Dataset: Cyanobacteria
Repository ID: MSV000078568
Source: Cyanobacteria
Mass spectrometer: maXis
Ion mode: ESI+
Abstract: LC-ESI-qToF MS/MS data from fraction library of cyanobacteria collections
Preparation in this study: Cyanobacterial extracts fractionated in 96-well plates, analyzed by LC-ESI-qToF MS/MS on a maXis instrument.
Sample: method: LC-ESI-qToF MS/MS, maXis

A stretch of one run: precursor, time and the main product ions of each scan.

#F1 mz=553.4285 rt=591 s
188.1667 [50], 221.1860 [41], 243.0432 [39], 249.1810 [29], 263.0464 [36], 302.2551 [32], 318.1100 [31], 329.2360 [26], 352.9025 [28], 390.2744 [35], 430.9099 [27], 439.3280 [37], 453.9637 [28], 496.3261 [27], 511.4066 [33], 518.3109 [33], 538.4330 [28], 542.4255 [29], 550.3754 [29], 550.4828 [61], 550.5435 [55], 550.6211 [100], 551.0059 [29], 551.3392 [75], 551.4031 [31], 551.6371 [26], 551.7629 [30], 551.8383 [43]

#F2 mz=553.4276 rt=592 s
115.1137 [20], 117.0886 [18], 142.9454 [23], 145.1044 [28], 173.1529 [22], 212.1496 [27], 226.9741 [18], 244.1708 [25], 284.0988 [21], 302.1998 [20], 334.1920 [23], 337.2842 [18], 351.1775 [19], 369.1611 [18], 371.2480 [19], 387.2883 [22], 404.2158 [18], 462.3810 [22], 471.2426 [18], 477.1275 [22], 486.2339 [23], 488.1052 [18], 488.9013 [20], 504.2403 [18], 521.1783 [18], 540.9943 [21], 542.8904 [62], 550.4911 [30], 550.5652 [23], 550.6234 [48], 550.7136 [21], 551.3270 [100], 551.4192 [22], 551.6228 [29], 551.8483 [23], 551.8975 [44]

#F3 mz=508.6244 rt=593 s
135.0512 [66], 177.1116 [64], 188.1040 [83], 191.1403 [72], 228.0037 [75], 257.2682 [69], 269.1037 [59], 269.1853 [64], 276.1541 [59], 284.3313 [80], 284.9347 [84], 306.1607 [75], 308.8890 [69], 317.1312 [100], 319.7983 [62], 329.2461 [80], 338.3394 [61], 350.3687 [56], 353.2541 [70], 370.2785 [64], 371.1608 [56], 373.2061 [80], 385.3755 [83], 399.2220 [58], 439.1529 [67], 442.8849 [58], 447.3985 [59], 455.8909 [70], 466.8765 [70], 480.3497 [84], 494.4835 [97], 499.3492 [67], 505.2910 [66], 505.3492 [58], 506.5354 [94], 506.5692 [59]

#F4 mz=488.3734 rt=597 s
203.0747 [65], 226.9411 [77], 243.1239 [70], 287.1696 [81], 295.1357 [72], 325.2126 [88], 351.2045 [47], 357.9073 [77], 420.7947 [75], 428.1667 [72], 442.1961 [46], 443.3415 [61], 454.8504 [81], 457.9455 [100], 472.8250 [63], 477.3266 [63], 478.3367 [65], 485.2875 [63], 485.7908 [89], 486.3518 [72], 486.7958 [70]

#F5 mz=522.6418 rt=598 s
113.0582 [47], 149.0284 [34], 162.0659 [46], 184.8891 [37], 226.9590 [51], 233.1892 [34], 247.1401 [46], 255.0964 [41], 268.9404 [35], 270.3129 [42], 284.7901 [35], 320.8607 [39], 366.3369 [36], 389.8537 [35], 411.1509 [36], 412.3180 [40], 464.5186 [42], 467.1730 [34], 488.3225 [47], 488.8395 [62], 490.5217 [40], 506.5245 [100], 507.2431 [40], 507.5479 [45], 518.3107 [41], 519.2581 [75], 520.3425 [45], 520.5396 [26], 520.5773 [78]

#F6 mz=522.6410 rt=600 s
98.0403 [50], 121.1039 [48], 127.1227 [60], 182.9105 [45], 184.8878 [51], 213.0430 [48], 229.0653 [47], 231.1301 [45], 236.1369 [52], 243.1298 [44], 252.8773 [48], 254.2833 [52], 296.2988 [51], 312.3187 [50], 314.3054 [44], 320.8675 [52], 333.1627 [56], 338.0845 [42], 341.8419 [51], 388.8446 [91], 437.4565 [42], 451.1985 [44], 454.8922 [42], 484.9746 [52], 488.3203 [48], 489.3098 [63], 506.5315 [47], 507.5410 [49], 509.5174 [47], 519.3737 [47], 520.2556 [43], 520.3311 [44], 520.5829 [100]

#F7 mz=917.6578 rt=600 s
226.9483 [78], 329.2404 [25], 362.9272 [47], 373.0402 [28], 394.2029 [32], 397.8190 [24], 415.2402 [25], 433.9505 [51], 466.5253 [34], 475.0251 [31], 495.3150 [25], 498.8961 [36], 522.2502 [32], 534.2198 [29], 534.2934 [26], 537.3014 [25], 548.2477 [39], 551.2607 [100], 552.2726 [70], 553.2737 [57], 564.0114 [36], 566.2426 [30], 574.2089 [27], 579.2609 [34], 601.2830 [25], 608.2545 [26], 613.2980 [29], 624.2480 [25], 639.2750 [37], 677.9672 [34], 707.4541 [27], 752.6811 [31], 845.5033 [26], 851.7818 [29], 914.6345 [28], 915.5924 [28]

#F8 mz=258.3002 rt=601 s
49.9832 [23], 87.8637 [16], 99.1131 [17], 145.0681 [15], 184.0020 [16], 186.1543 [13], 188.9848 [22], 215.0780 [13], 219.0980 [13], 233.0551 [14], 239.1216 [13], 248.2640 [16], 256.2617 [100], 256.2973 [21]

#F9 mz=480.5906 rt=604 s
123.0829 [55], 162.9385 [48], 197.1627 [47], 221.2302 [49], 226.2459 [57], 236.8501 [49], 242.2843 [61], 243.9622 [51], 246.9397 [54], 254.2768 [48], 256.3150 [47], 293.2103 [59], 326.2538 [52], 326.9875 [58], 338.1396 [48], 352.3379 [53], 361.3222 [47], 366.9921 [46], 367.9000 [59], 371.1708 [47], 400.2281 [46], 421.2598 [47], 431.7522 [49], 439.1482 [47], 444.3028 [58], 444.8108 [47], 447.3138 [48], 461.2899 [61], 463.3609 [46], 464.3596 [54], 476.4751 [54], 477.3356 [54], 477.4791 [78], 478.1969 [52], 478.4964 [100], 479.0415 [48]

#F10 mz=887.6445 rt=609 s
225.8689 [10], 226.9538 [14], 246.1491 [8], 271.7640 [11], 278.9164 [8], 320.8664 [8], 362.9232 [8], 413.2615 [10], 453.2596 [8], 461.1915 [8], 485.2289 [9], 494.5621 [40], 495.2924 [32], 496.3053 [12], 497.5677 [9], 503.8375 [9], 516.2373 [8], 530.2211 [9], 549.2454 [15], 559.2290 [25], 576.2711 [9], 581.7828 [10], 589.2854 [11], 591.2598 [100], 592.2577 [19], 608.2701 [16], 609.2621 [20], 610.2719 [17], 612.3003 [8], 613.2588 [10], 678.3820 [8], 769.8784 [8], 841.3769 [8], 869.5555 [15], 870.5474 [9], 883.5114 [8]

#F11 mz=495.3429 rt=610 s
226.9501 [100], 242.2801 [20], 270.3130 [19], 288.9182 [13], 294.9462 [20], 312.3204 [38], 362.9230 [16], 452.4889 [14], 492.5106 [14], 492.5490 [23], 493.3184 [25], 493.5052 [14]

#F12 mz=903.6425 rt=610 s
137.0961 [17], 226.9492 [33], 362.9137 [26], 422.2447 [14], 430.9093 [47], 503.2434 [27], 504.2453 [20], 506.2491 [17], 509.5924 [16], 510.5513 [15], 511.2664 [57], 512.2701 [16], 537.2502 [37], 538.2560 [76], 539.2623 [55], 565.2413 [86], 566.2493 [46], 566.8896 [17], 581.2709 [32], 582.2828 [17], 583.2863 [19], 606.2354 [19], 607.2506 [38], 608.2785 [22], 610.5120 [16], 624.2632 [21], 624.3776 [14], 625.2653 [100], 626.2684 [53], 627.2598 [22], 634.8618 [17], 799.5665 [14], 838.5287 [14], 885.5536 [18], 886.5419 [14], 901.4479 [14]

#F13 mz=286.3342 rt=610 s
112.1121 [34], 120.1030 [36], 137.1055 [37], 145.1115 [36], 184.8887 [27], 217.8775 [29], 220.9372 [27], 229.0920 [21], 251.1164 [34], 260.0530 [23], 265.1224 [30], 284.2193 [31], 284.2913 [100], 284.3266 [25]

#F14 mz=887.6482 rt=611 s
226.9495 [6], 274.9127 [4], 275.1602 [4], 294.9302 [4], 413.2639 [32], 414.2621 [9], 430.9044 [4], 457.5617 [6], 494.5662 [47], 495.2992 [100], 495.3509 [4], 495.5654 [15], 496.3020 [35], 496.5742 [4], 497.3107 [10], 498.3750 [5], 503.2444 [4], 531.2389 [9], 532.2415 [6], 547.2978 [4], 548.2389 [13], 549.2461 [8], 551.2762 [5], 559.2233 [14], 560.2393 [11], 583.8872 [4], 590.3294 [4], 591.2620 [23], 592.2630 [16], 593.2612 [8], 595.3396 [4], 609.2642 [30], 610.2742 [5], 870.5763 [6], 871.5568 [5], 885.5695 [4]

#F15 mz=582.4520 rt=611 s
149.1377 [62], 153.0884 [62], 173.1506 [73], 183.1663 [63], 226.9457 [70], 239.9689 [60], 243.9404 [68], 244.9298 [100], 248.8698 [59], 254.2831 [86], 272.1907 [87], 272.6966 [65], 308.2489 [57], 355.2801 [62], 362.1928 [62], 379.9173 [90], 444.8633 [65], 447.9045 [49], 449.3575 [56], 492.5421 [57], 537.1632 [57], 539.8186 [57], 551.3276 [79], 559.3094 [76], 579.0021 [60], 579.9315 [75], 580.4205 [63], 580.6266 [57]

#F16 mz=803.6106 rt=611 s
148.1211 [11], 158.9610 [17], 171.0084 [11], 175.1307 [9], 184.0701 [19], 189.0105 [10], 189.0903 [15], 207.0066 [9], 226.9481 [28], 263.1269 [10], 301.1406 [32], 302.1491 [10], 303.1550 [9], 307.1807 [10], 331.1499 [10], 351.0503 [10], 351.1509 [10], 355.1638 [9], 358.8977 [12], 365.2595 [10], 408.9182 [11], 413.2644 [100], 414.2723 [70], 415.2688 [10], 430.9174 [15], 431.9217 [10], 515.3560 [11], 571.3514 [9], 591.3356 [9], 614.3090 [10], 621.4962 [11], 647.7856 [10], 732.6804 [9], 768.3718 [10], 771.8344 [9], 801.6242 [11]

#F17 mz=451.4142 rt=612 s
92.9955 [47], 139.1050 [54], 148.9554 [61], 226.9468 [45], 261.0230 [46], 289.1454 [47], 294.7046 [43], 393.2240 [51], 413.2653 [100], 413.3284 [40], 414.2628 [40], 424.4475 [40]

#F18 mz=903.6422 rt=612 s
109.1025 [23], 158.9642 [20], 226.9514 [100], 306.8877 [20], 330.1691 [18], 362.9225 [29], 399.2174 [19], 430.9098 [26], 473.5732 [21], 503.2436 [53], 504.2318 [25], 536.9555 [18], 537.2482 [50], 538.2555 [98], 539.2610 [67], 540.2615 [22], 565.2450 [99], 566.2398 [46], 580.2620 [18], 581.2721 [42], 582.2789 [37], 606.2449 [28], 607.2484 [23], 624.2474 [30], 625.2684 [77], 626.2657 [62], 627.2761 [21], 634.8770 [25], 702.8683 [18], 770.8309 [21], 800.5458 [19], 885.5383 [32], 886.5609 [35], 900.5281 [28], 900.5757 [26], 901.5721 [49]

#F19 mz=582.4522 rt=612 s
90.9762 [49], 158.9646 [62], 161.1373 [75], 166.1318 [74], 207.1414 [49], 242.9250 [57], 243.9372 [56], 254.2703 [65], 264.8987 [60], 272.1348 [53], 301.2135 [56], 323.1733 [50], 334.3989 [75], 340.3460 [56], 360.3166 [75], 361.1103 [57], 368.2587 [56], 382.7424 [49], 444.8632 [57], 451.3648 [100], 485.3428 [49], 526.7943 [51], 540.9796 [61], 551.3322 [51], 551.8463 [74], 559.9871 [49], 562.1414 [54], 564.5881 [85], 579.3314 [39], 579.3686 [58], 579.4809 [51], 579.9289 [79], 580.4343 [90], 580.6431 [38]

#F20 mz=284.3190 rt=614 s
111.0780 [40], 111.1158 [57], 135.1183 [40], 140.1423 [38], 142.9574 [38], 154.1617 [35], 168.0692 [35], 195.9745 [37], 198.1815 [38], 241.9588 [45], 266.2822 [100], 268.2968 [52], 274.1746 [41], 282.2740 [37]

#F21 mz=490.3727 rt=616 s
158.9624 [26], 182.8920 [26], 184.8863 [29], 218.9261 [28], 220.9346 [19], 226.9546 [42], 242.2807 [26], 243.2792 [24], 263.1241 [24], 270.3094 [20], 283.8206 [21], 285.2910 [24], 288.9260 [20], 336.3201 [25], 350.3539 [19], 368.0800 [19], 376.2419 [19], 429.3384 [17], 438.1777 [23], 447.7734 [28], 447.8156 [20], 466.3093 [24], 474.3064 [21], 475.5057 [20], 484.1301 [24], 486.9761 [22], 487.5213 [20], 488.3352 [100], 488.3784 [18], 488.5207 [17], 488.8252 [89]

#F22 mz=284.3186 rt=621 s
54.9979 [54], 64.9578 [55], 125.0982 [51], 127.1499 [68], 136.8448 [55], 140.9680 [61], 149.1282 [64], 151.9826 [65], 216.9153 [58], 221.0529 [54], 221.8555 [100], 243.1302 [59], 256.8030 [57], 259.0338 [55], 263.3242 [58], 265.1746 [62], 266.2828 [78], 268.3013 [59]

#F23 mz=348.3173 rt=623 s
135.0511 [77], 247.1337 [83], 268.1413 [83], 280.9009 [75], 290.1820 [74], 300.1240 [89], 306.7450 [85], 307.2750 [92], 346.1458 [66], 346.3183 [100]

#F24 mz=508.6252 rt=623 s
175.9508 [78], 226.9531 [67], 247.2119 [76], 257.2960 [45], 257.3197 [64], 258.1407 [66], 271.3149 [66], 272.9399 [62], 284.3402 [90], 312.3260 [79], 321.3516 [71], 322.3067 [95], 346.7978 [98], 348.3598 [78], 350.3275 [86], 365.2444 [67], 366.3596 [81], 371.1557 [84], 378.3598 [69], 388.8444 [74], 410.4688 [62], 422.2367 [67], 439.1400 [86], 443.3622 [81], 460.1624 [76], 495.4483 [100], 499.3674 [66], 505.3419 [86], 506.2887 [72], 506.3514 [74], 506.5475 [79]

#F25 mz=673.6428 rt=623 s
164.9209 [8], 181.1573 [6], 187.1552 [8], 192.1016 [8], 200.1556 [6], 226.9489 [9], 247.1932 [8], 262.1852 [7], 268.9501 [7], 269.1100 [6], 269.2276 [7], 269.2896 [7], 294.9406 [8], 301.1488 [7], 301.2075 [7], 332.9560 [7], 348.2848 [100], 349.2894 [35], 350.2744 [7], 358.2234 [6], 372.0994 [6], 373.2404 [8], 379.3359 [8], 382.9569 [7], 389.3154 [7], 402.8243 [7], 404.9320 [8], 411.2719 [8], 430.9340 [7], 488.8701 [8], 489.3234 [7], 524.2764 [7], 590.9778 [7], 669.9857 [8], 670.4927 [8], 670.9802 [7]

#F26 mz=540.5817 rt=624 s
97.0674 [19], 99.0816 [17], 107.9665 [14], 115.1157 [17], 192.1016 [15], 205.1244 [15], 214.1513 [20], 226.1592 [14], 232.7548 [14], 265.2813 [16], 270.9774 [15], 282.3175 [16], 306.3269 [16], 320.3250 [14], 327.3368 [14], 338.3376 [46], 352.3604 [17], 354.3662 [23], 355.2764 [15], 356.3580 [14], 366.3690 [28], 381.3968 [15], 400.8058 [16], 404.9151 [29], 430.8348 [15], 432.8198 [14], 472.9053 [15], 474.3990 [14], 504.5024 [14], 522.5208 [100], 523.5201 [53], 536.7715 [16], 537.5778 [22], 538.3864 [14], 538.5198 [28], 538.5782 [26]

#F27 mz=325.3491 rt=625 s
158.9672 [4], 179.1034 [4], 190.0988 [4], 190.9036 [4], 192.9133 [6], 193.0267 [5], 243.8815 [4], 266.2838 [4], 284.0952 [5], 284.2948 [100], 285.2989 [20], 285.3343 [4], 286.3158 [10], 296.1449 [5], 323.3417 [8]

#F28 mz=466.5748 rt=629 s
109.1025 [63], 143.0880 [38], 158.9671 [49], 176.1117 [34], 195.1141 [50], 205.0559 [38], 214.2473 [37], 226.9505 [100], 242.2861 [61], 256.8728 [48], 258.0031 [53], 260.9330 [38], 270.3143 [47], 288.0027 [39], 323.1304 [42], 324.3263 [57], 339.3445 [38], 352.8086 [52], 397.2834 [49], 399.1936 [39], 406.3626 [34], 424.3778 [36], 427.2961 [61], 431.2766 [36], 438.0269 [45], 445.0144 [42], 462.9565 [35], 463.3436 [42], 463.7764 [40], 463.8064 [48], 464.2094 [36], 464.2752 [42], 464.4781 [41], 464.5201 [44], 464.7455 [37]

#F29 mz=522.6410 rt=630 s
110.0984 [19], 185.1377 [21], 200.9530 [14], 210.0703 [13], 213.1185 [13], 252.8760 [16], 254.7815 [13], 257.2589 [13], 267.2555 [22], 270.3121 [19], 281.2411 [14], 289.1487 [16], 320.8597 [19], 332.0884 [15], 348.3659 [14], 349.3705 [14], 350.3364 [100], 351.3464 [51], 352.3452 [14], 359.7313 [16], 364.3574 [25], 367.8044 [14], 378.3697 [74], 379.3711 [31], 380.3739 [16], 386.2605 [25], 388.8507 [27], 392.3929 [23], 431.1939 [14], 455.2021 [13], 465.5250 [16], 475.2985 [15], 488.8521 [15], 506.3420 [17], 520.5798 [29], 520.7778 [15]

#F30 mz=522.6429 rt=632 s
126.0972 [16], 184.8871 [25], 195.0947 [14], 209.9781 [13], 226.9543 [17], 241.1232 [17], 252.2688 [13], 258.0735 [15], 271.3165 [14], 281.0977 [13], 288.9183 [14], 301.2074 [15], 306.2467 [15], 320.3277 [22], 320.3783 [13], 320.8647 [28], 331.1861 [14], 335.0252 [13], 350.3433 [100], 351.3420 [35], 364.7804 [16], 378.3692 [58], 379.2272 [13], 379.3740 [33], 388.8456 [18], 389.8511 [13], 393.2360 [13], 406.3948 [13], 464.5197 [16], 473.8346 [15], 488.3239 [14], 504.5031 [17], 504.6599 [14], 520.3480 [17], 520.4011 [14], 520.5777 [75]

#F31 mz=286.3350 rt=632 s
111.8531 [8], 130.9362 [10], 144.0968 [9], 149.8945 [9], 170.1159 [9], 202.8562 [9], 219.9504 [10], 220.9401 [9], 268.2944 [8], 284.2935 [100], 284.3401 [10]

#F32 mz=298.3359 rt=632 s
168.1670 [23], 184.8867 [100], 185.8913 [26], 227.1058 [19], 251.1480 [24]

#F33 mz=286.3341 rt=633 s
125.1361 [4], 135.9825 [4], 149.8776 [5], 151.9679 [8], 155.9806 [6], 158.9598 [5], 163.0302 [4], 185.9838 [4], 206.8297 [4], 210.8820 [4], 226.9549 [3], 236.2475 [6], 242.8479 [5], 243.1271 [5], 243.8808 [3], 244.8804 [4], 245.8811 [5], 254.1947 [5], 260.1914 [7], 266.2827 [3], 267.9396 [5], 268.2589 [4], 268.2970 [5], 273.2172 [4], 284.2947 [100]

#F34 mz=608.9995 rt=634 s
115.0774 [63], 136.1148 [46], 158.9649 [46], 174.1579 [53], 200.9506 [55], 214.1544 [51], 227.9557 [51], 231.1911 [52], 243.9532 [54], 252.8714 [100], 259.1684 [52], 269.8683 [48], 270.9547 [47], 272.1878 [46], 272.7101 [58], 320.8553 [48], 330.2312 [49], 349.2001 [52], 359.1849 [48], 376.3268 [47], 430.9111 [52], 433.2096 [47], 433.3380 [63], 443.8740 [49], 456.8300 [51], 466.5241 [58], 515.3613 [63], 540.8766 [57], 542.2960 [49], 558.9009 [54], 600.4207 [52], 603.8585 [71], 604.7930 [51], 605.4042 [54], 606.4140 [59], 607.3700 [58]

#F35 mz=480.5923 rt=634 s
131.0866 [26], 175.1177 [41], 228.2681 [47], 229.1168 [29], 242.2840 [55], 243.1518 [41], 246.7460 [34], 254.2837 [29], 255.2299 [28], 256.3029 [25], 273.1472 [26], 282.1766 [27], 282.3153 [30], 288.2361 [26], 312.0800 [25], 346.0979 [34], 354.2234 [25], 366.8895 [27], 379.1810 [29], 385.2387 [30], 391.3483 [36], 401.0610 [29], 410.2158 [31], 412.1241 [35], 413.2803 [34], 415.0299 [28], 415.8696 [29], 457.1706 [28], 464.4715 [26], 464.5138 [100], 465.3683 [30], 465.5202 [45], 477.3447 [31], 478.0363 [36], 478.9766 [40], 479.0071 [30]

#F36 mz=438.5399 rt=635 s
184.8871 [55], 186.8831 [56], 282.3170 [51], 296.1587 [53], 302.1859 [62], 314.8776 [90], 326.8115 [75], 334.3411 [48], 356.3315 [52], 370.8607 [59], 371.1598 [100], 375.7400 [60], 405.7094 [48], 434.7142 [51], 436.4832 [34]

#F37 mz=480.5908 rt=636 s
109.1006 [42], 111.1136 [40], 215.1311 [44], 215.2654 [42], 226.9561 [42], 242.2912 [43], 256.2979 [45], 270.3195 [49], 306.9230 [33], 346.0498 [37], 358.4044 [35], 366.3675 [41], 388.1229 [36], 412.2534 [53], 429.8525 [34], 433.4952 [33], 439.1396 [29], 441.2962 [100], 445.2837 [53], 460.2950 [39], 464.5214 [69], 465.4843 [34], 465.5238 [33], 478.4661 [33], 478.5297 [54], 478.8591 [34]

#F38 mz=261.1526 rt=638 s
125.9275 [49], 156.9887 [53], 178.9943 [65], 204.0087 [68], 217.0941 [76], 257.7573 [48], 259.1298 [51], 259.2832 [100]

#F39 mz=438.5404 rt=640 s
70.1017 [46], 111.1241 [57], 173.1482 [49], 186.2282 [55], 190.1594 [45], 214.2489 [100], 301.2078 [49], 358.1786 [45], 371.1673 [36], 374.1642 [46], 395.3666 [44], 423.2806 [51], 435.3745 [51], 435.8148 [74]

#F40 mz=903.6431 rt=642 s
158.9648 [7], 226.9507 [32], 362.9274 [10], 446.2485 [8], 466.2356 [9], 494.2658 [10], 498.8975 [7], 503.2415 [37], 504.2459 [13], 521.2520 [24], 537.2487 [75], 538.2553 [84], 539.2574 [34], 547.2281 [10], 548.2427 [7], 565.2430 [91], 566.2496 [23], 566.8845 [11], 567.2490 [15], 581.2793 [33], 582.2719 [12], 606.2494 [15], 607.2568 [42], 608.2601 [13], 624.2615 [13], 625.2659 [100], 626.2677 [48], 627.2673 [13], 631.2495 [7], 634.8795 [11], 702.8668 [13], 770.8630 [9], 799.5484 [8], 838.8478 [8], 885.5506 [30], 886.5511 [14]
